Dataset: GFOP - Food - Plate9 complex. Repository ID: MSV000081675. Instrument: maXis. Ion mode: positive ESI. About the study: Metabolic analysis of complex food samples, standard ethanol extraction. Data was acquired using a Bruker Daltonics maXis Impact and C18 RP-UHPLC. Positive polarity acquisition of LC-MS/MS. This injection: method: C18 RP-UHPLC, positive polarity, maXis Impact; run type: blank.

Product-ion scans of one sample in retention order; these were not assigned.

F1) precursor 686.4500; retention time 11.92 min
[
175.133,3%;
409.263,3%;
417.245,4%;
423.271,3%;
438.296,3%;
447.297,3%;
467.307,3%;
475.290,4%;
481.308,4%;
510.328,3%;
533.328,4%;
649.411,3%;
670.779,3%;
671.118,5%;
680.461,3%;
686.448,100%
]

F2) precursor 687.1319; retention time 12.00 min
[
117.091,2%;
371.245,2%;
389.255,4%;
409.267,3%;
409.769,3%;
438.785,2%;
448.293,2%;
467.307,3%;
467.825,2%;
496.331,5%;
496.835,3%;
621.423,3%;
679.462,2%;
685.431,31%;
687.135,100%
]

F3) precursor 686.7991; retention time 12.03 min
[
117.092,3%;
186.127,4%;
351.211,2%;
380.245,2%;
380.739,2%;
389.257,3%;
409.265,2%;
438.291,2%;
447.290,4%;
467.310,2%;
525.853,2%;
621.414,2%;
679.450,5%;
686.801,100%
]

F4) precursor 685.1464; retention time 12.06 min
[
351.226,69%;
380.249,82%;
438.296,88%;
447.294,69%;
467.303,75%;
563.369,83%;
683.437,100%
]

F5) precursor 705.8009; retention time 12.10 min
[
481.300,5%;
687.130,5%;
687.473,5%;
690.457,6%;
705.800,100%
]

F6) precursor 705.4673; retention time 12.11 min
[
394.246,12%;
417.240,13%;
423.263,12%;
475.285,16%;
481.300,12%;
481.810,10%;
539.351,13%;
687.145,11%;
705.463,100%
]

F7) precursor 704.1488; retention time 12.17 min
[
423.270,100%;
475.284,86%;
510.335,97%;
591.367,65%;
649.425,88%;
690.142,64%;
691.126,67%
]

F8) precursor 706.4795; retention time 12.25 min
[
409.263,8%;
467.299,6%;
496.332,7%;
690.461,7%;
690.790,5%;
706.478,100%
]

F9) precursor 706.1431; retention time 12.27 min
[
380.744,4%;
438.793,4%;
467.307,4%;
607.401,5%;
703.551,4%;
706.147,100%
]

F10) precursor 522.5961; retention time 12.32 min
[
519.349,5%;
522.598,100%
]

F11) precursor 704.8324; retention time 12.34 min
[
409.272,100%;
438.288,68%;
554.369,59%;
663.450,59%
]

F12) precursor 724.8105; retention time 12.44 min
[
475.286,12%;
510.324,11%;
685.430,21%;
709.805,8%;
722.515,9%;
724.814,100%
]

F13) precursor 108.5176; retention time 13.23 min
[
57.939,62%;
87.005,79%;
88.005,61%;
92.950,62%;
97.009,99%;
101.949,100%;
102.955,87%;
106.016,88%
]
